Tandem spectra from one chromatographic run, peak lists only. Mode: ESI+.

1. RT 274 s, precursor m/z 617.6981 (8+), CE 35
178.2841 <1000>; 569.2569 <585>; 617.6970 <288>; 657.0227 <343>; 657.1896 <434>; 657.3585 <258>; 657.5237 <337>; 675.8704 <348>; 676.2046 <312>; 689.7904 <628>; 689.9336 <974>; 690.0760 <922>; 690.2195 <566>; 706.8816 <305>; 707.0488 <381>; 707.3809 <284>; 774.2204 <319>; 788.4236 <277>

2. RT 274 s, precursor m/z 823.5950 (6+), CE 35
226.1185 <55>; 244.1294 <23>; 719.4040 <23>; 774.3178 <22>; 782.4105 <22>; 820.9243 <38>; 823.5963 <1000>; 848.4462 <27>; 886.3638 <55>; 887.9627 <92>; 888.4625 <70>; 888.9705 <31>; 945.5063 <23>; 967.2665 <32>; 967.5203 <26>; 985.0278 <28>; 1052.0492 <21>; 1052.5490 <20>

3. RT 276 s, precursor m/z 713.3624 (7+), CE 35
660.7492 <132>; 665.9461 <96>; 666.1473 <156>; 666.3477 <128>; 698.5013 <118>; 710.6490 <132>; 710.7931 <144>; 710.9355 <191>; 711.0778 <114>; 713.3649 <1000>; 814.4157 <217>; 814.5841 <293>; 814.7508 <344>; 814.9180 <232>; 815.0840 <116>; 815.2510 <115>; 830.9063 <145>; 831.4075 <141>

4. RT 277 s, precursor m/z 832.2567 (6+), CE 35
178.2866 <19>; 213.0869 <41>; 217.0826 <23>; 226.1186 <45>; 544.2086 <25>; 775.3974 <26>; 779.8981 <24>; 780.1519 <28>; 800.4092 <21>; 814.4206 <19>; 829.0876 <20>; 829.2516 <31>; 829.4202 <32>; 832.2572 <1000>; 909.4695 <20>; 915.4727 <24>; 916.3755 <19>; 935.9766 <22>

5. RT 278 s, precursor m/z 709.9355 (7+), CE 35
178.2840 <72>; 226.1191 <70>; 655.7471 <92>; 655.9519 <126>; 661.3491 <92>; 707.3674 <92>; 707.5070 <167>; 707.6498 <69>; 707.7986 <104>; 709.9383 <1000>; 810.2495 <100>; 810.4167 <140>; 810.5847 <178>; 810.7510 <193>; 810.9181 <152>; 811.0845 <68>; 830.9080 <128>; 831.4111 <83>

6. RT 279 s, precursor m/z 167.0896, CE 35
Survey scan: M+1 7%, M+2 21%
56.9647 <57>; 79.0541 <37>; 84.9596 <477>; 92.0575 <19>; 93.0698 <20>; 94.0731 <33>; 95.0490 <15>; 102.9703 <76>; 104.0576 <205>; 107.0855 <20>; 108.0524 <17>; 120.9808 <20>; 121.0841 <1000>; 132.0525 <20>; 149.0451 <14>; 149.0963 <13>; 151.0243 <16>; 167.0899 <22>

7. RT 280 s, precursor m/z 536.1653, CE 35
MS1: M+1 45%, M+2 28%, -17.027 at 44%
73.0467 <66>; 91.0573 <41>; 149.0449 <262>; 167.0554 <161>; 173.1139 <28>; 221.0844 <57>; 223.0636 <73>; 225.0429 <49>; 239.0953 <56>; 281.0513 <330>; 283.0303 <60>; 299.0621 <1000>; 344.9768 <177>; 359.0290 <103>; 415.0376 <192>; 503.1082 <259>; 519.1392 <96>; 536.1681 <40>

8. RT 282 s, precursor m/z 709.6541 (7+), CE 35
661.3461 <39>; 707.0819 <40>; 707.2219 <39>; 709.6553 <1000>; 778.8171 <37>; 779.0178 <52>; 779.2206 <88>; 792.8268 <35>; 793.2255 <56>; 793.4250 <37>; 810.5813 <35>; 810.7517 <45>; 830.9144 <40>; 886.3626 <81>; 887.3610 <34>; 887.9637 <52>; 888.4659 <60>; 1105.5513 <36>

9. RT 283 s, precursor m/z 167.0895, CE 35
56.9647 <70>; 79.0541 <34>; 84.9596 <581>; 93.0698 <18>; 94.0731 <24>; 95.0491 <17>; 102.9702 <89>; 104.0575 <196>; 107.0855 <21>; 108.0525 <18>; 120.9808 <17>; 121.0841 <1000>; 125.0709 <15>; 125.9863 <18>; 132.0525 <21>; 149.0960 <15>; 151.0243 <23>; 167.0901 <21>

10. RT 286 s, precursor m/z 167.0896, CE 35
56.9647 <91>; 79.0541 <37>; 84.9596 <694>; 93.0698 <24>; 94.0732 <30>; 95.0491 <18>; 102.9702 <112>; 104.0576 <200>; 107.0855 <31>; 108.0526 <17>; 120.9809 <29>; 121.0841 <1000>; 125.9862 <20>; 132.0524 <24>; 143.9968 <16>; 149.0964 <17>; 151.0242 <19>; 167.0898 <21>

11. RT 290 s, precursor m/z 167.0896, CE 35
56.9647 <92>; 79.0541 <49>; 81.0697 <18>; 84.9596 <708>; 91.0542 <18>; 93.0698 <22>; 94.0732 <29>; 102.9702 <112>; 104.0576 <231>; 107.0855 <24>; 108.0526 <19>; 120.9809 <31>; 121.0841 <1000>; 125.9863 <23>; 132.0524 <22>; 143.9968 <23>; 149.0962 <19>; 167.0895 <18>

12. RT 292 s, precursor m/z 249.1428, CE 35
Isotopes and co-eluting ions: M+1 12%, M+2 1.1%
58.0651 <12>; 71.0602 <1000>; 133.0840 <121>; 179.0896 <32>; 249.1429 <27>

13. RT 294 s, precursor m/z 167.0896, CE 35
56.9647 <84>; 79.0542 <38>; 84.9596 <741>; 93.0698 <22>; 94.0732 <28>; 95.0490 <19>; 102.9702 <116>; 104.0576 <198>; 107.0855 <27>; 108.0525 <20>; 109.0647 <20>; 120.9809 <21>; 121.0841 <1000>; 125.9864 <27>; 132.0526 <23>; 143.9971 <19>; 151.0242 <19>; 167.0898 <28>

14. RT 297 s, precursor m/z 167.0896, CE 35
56.9647 <97>; 79.0541 <35>; 84.9596 <810>; 93.0697 <28>; 94.0731 <26>; 95.0490 <17>; 102.9702 <146>; 104.0575 <203>; 107.0855 <27>; 109.0647 <17>; 120.9807 <28>; 121.0841 <1000>; 125.9862 <26>; 132.0524 <23>; 143.9968 <20>; 149.0708 <17>; 149.0963 <19>; 167.0895 <19>

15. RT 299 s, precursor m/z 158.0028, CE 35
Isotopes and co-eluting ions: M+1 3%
58.0651 <24>; 60.9864 <87>; 63.0020 <36>; 67.0542 <24>; 70.0650 <47>; 78.9969 <530>; 84.0443 <26>; 84.0806 <21>; 87.0439 <21>; 87.0916 <20>; 95.0854 <35>; 97.0075 <1000>; 106.9919 <822>; 112.0756 <67>; 125.0025 <627>; 130.0076 <20>; 140.0705 <28>; 158.0027 <38>

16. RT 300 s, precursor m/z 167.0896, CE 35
56.9647 <99>; 79.0541 <50>; 84.9596 <960>; 92.0573 <18>; 93.0699 <18>; 94.0732 <27>; 95.0492 <17>; 102.9702 <157>; 104.0576 <183>; 107.0854 <36>; 109.0647 <18>; 120.9808 <45>; 121.0841 <1000>; 125.9863 <42>; 132.0524 <32>; 143.9971 <19>; 149.0964 <19>; 167.0898 <35>

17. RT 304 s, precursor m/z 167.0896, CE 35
56.9648 <107>; 79.0542 <40>; 84.9597 <979>; 91.0543 <24>; 94.0732 <33>; 102.9703 <136>; 104.0576 <179>; 107.0857 <20>; 108.0525 <24>; 109.0650 <19>; 120.9810 <30>; 121.0842 <1000>; 125.9864 <32>; 132.0525 <19>; 143.9968 <19>; 149.0235 <23>; 151.0241 <20>; 167.0900 <24>

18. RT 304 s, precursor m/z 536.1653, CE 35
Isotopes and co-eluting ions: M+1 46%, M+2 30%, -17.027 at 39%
73.0467 <90>; 91.0572 <63>; 149.0448 <283>; 167.0553 <150>; 221.0843 <33>; 223.0633 <36>; 225.0427 <67>; 239.0953 <60>; 281.0514 <347>; 283.0301 <86>; 299.0621 <1000>; 341.0197 <36>; 344.9771 <195>; 359.0286 <71>; 415.0368 <172>; 503.1089 <215>; 519.1396 <79>; 536.1651 <55>

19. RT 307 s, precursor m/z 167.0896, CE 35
56.9647 <120>; 79.0542 <33>; 81.0698 <18>; 84.9597 <998>; 93.0698 <24>; 94.0732 <24>; 95.0491 <23>; 102.9703 <151>; 104.0576 <183>; 107.0857 <34>; 109.0649 <15>; 120.9810 <28>; 121.0842 <1000>; 125.9862 <30>; 132.0527 <16>; 149.0712 <15>; 151.0244 <19>; 167.0898 <23>

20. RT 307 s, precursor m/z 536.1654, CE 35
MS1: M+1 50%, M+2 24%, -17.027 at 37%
73.0466 <101>; 91.0572 <83>; 149.0448 <225>; 167.0552 <172>; 221.0844 <48>; 223.0646 <59>; 225.0430 <51>; 239.0949 <68>; 281.0511 <377>; 283.0305 <73>; 299.0620 <1000>; 344.9768 <240>; 350.7216 <30>; 359.0288 <114>; 415.0373 <197>; 503.1081 <295>; 519.1403 <62>; 536.1657 <47>

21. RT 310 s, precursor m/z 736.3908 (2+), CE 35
175.0714 <165>; 178.2846 <985>; 256.1297 <391>; 393.2246 <209>; 599.8274 <1000>; 600.3287 <619>; 611.3343 <165>; 611.8359 <168>; 660.8687 <406>; 661.3707 <327>; 736.3935 <939>; 879.5068 <360>; 948.5314 <259>; 966.5433 <246>; 1037.6107 <216>; 1198.6462 <789>; 1199.6528 <501>; 1239.6638 <183>

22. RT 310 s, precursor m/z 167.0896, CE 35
56.9647 <101>; 79.0541 <44>; 81.0699 <18>; 84.9597 <1000>; 92.0575 <17>; 93.0698 <18>; 94.0732 <35>; 95.0491 <23>; 102.9703 <164>; 104.0576 <191>; 107.0856 <32>; 109.0647 <19>; 120.9809 <33>; 121.0842 <891>; 125.9863 <28>; 143.9970 <20>; 149.0963 <22>; 167.0900 <20>

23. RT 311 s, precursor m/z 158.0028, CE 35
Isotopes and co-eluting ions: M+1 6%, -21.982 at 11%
60.9863 <56>; 70.0650 <27>; 78.9968 <354>; 84.0443 <23>; 87.0440 <21>; 87.0917 <19>; 95.0854 <17>; 97.0074 <1000>; 102.0129 <20>; 106.9918 <469>; 112.0756 <56>; 113.0709 <13>; 116.0701 <12>; 120.0235 <56>; 125.0024 <760>; 130.0077 <21>; 148.0187 <22>; 158.0025 <24>

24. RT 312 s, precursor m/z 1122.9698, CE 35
283.1768 <20>; 1012.9911 <39>; 1013.4876 <37>; 1106.5262 <20>; 1110.4133 <26>; 1111.0796 <23>; 1112.9637 <22>; 1114.5197 <19>; 1116.5348 <23>; 1117.0844 <21>; 1118.5198 <19>; 1119.7439 <19>; 1120.7565 <33>; 1120.9723 <35>; 1121.0833 <19>; 1121.3022 <38>; 1121.4181 <48>; 1122.9730 <1000>

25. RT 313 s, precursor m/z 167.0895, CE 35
56.9647 <121>; 79.0541 <36>; 81.0697 <17>; 84.9596 <988>; 93.0697 <25>; 94.0732 <30>; 95.0490 <19>; 102.9702 <173>; 104.0575 <197>; 107.0854 <25>; 109.0646 <20>; 120.9807 <30>; 121.0841 <1000>; 125.9861 <37>; 132.0522 <19>; 143.9968 <17>; 149.0960 <20>; 167.0897 <30>

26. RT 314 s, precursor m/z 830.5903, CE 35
178.2885 <48>; 818.1707 <24>; 818.3364 <36>; 818.4191 <37>; 824.7603 <29>; 825.5067 <31>; 825.5975 <24>; 825.7537 <26>; 826.6793 <40>; 827.7578 <28>; 829.0082 <46>; 830.5941 <1000>

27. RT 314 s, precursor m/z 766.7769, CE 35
178.2822 <73>; 755.4655 <68>; 755.5418 <59>; 755.6207 <74>; 756.6231 <53>; 756.7001 <90>; 756.7755 <64>; 757.0083 <47>; 762.2390 <53>; 763.3927 <64>; 765.1627 <57>; 765.2427 <75>; 766.7796 <1000>

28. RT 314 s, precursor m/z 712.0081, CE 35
178.2822 <133>; 701.5048 <137>; 701.5759 <152>; 701.6501 <108>; 702.7901 <102>; 702.9356 <130>; 707.9361 <65>; 708.7948 <92>; 708.8678 <68>; 709.5093 <66>; 709.6530 <72>; 712.0099 <1000>

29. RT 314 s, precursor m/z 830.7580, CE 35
818.4266 <47>; 825.9272 <41>; 826.0093 <50>; 826.5149 <40>; 826.7593 <63>; 826.8352 <43>; 826.9242 <83>; 827.0125 <54>; 827.1755 <50>; 827.4244 <45>; 827.7567 <42>; 828.2554 <52>; 828.8497 <47>; 828.9252 <55>; 829.0104 <115>; 829.0916 <54>; 829.1754 <87>; 830.7604 <1000>

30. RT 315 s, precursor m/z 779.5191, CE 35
260.1070 <40>; 725.9308 <44>; 726.4020 <42>; 726.5101 <72>; 726.6211 <115>; 726.7329 <63>; 726.8438 <64>; 775.4327 <42>; 775.5238 <39>; 777.7975 <36>; 777.8868 <66>; 777.9771 <62>; 779.5245 <1000>

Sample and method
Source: Homo sapiens
Instrument: Thermo Orbitrap Fusion Lumos Tribrid
Study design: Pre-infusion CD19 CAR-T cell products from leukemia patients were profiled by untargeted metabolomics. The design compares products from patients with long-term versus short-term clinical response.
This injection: method: reversed-phase positive mode; material: pre-infusion CD19 CAR-T cells; clinical group: leukemia; outcome: Long term responders; sample source: CAR-T cells
Dataset: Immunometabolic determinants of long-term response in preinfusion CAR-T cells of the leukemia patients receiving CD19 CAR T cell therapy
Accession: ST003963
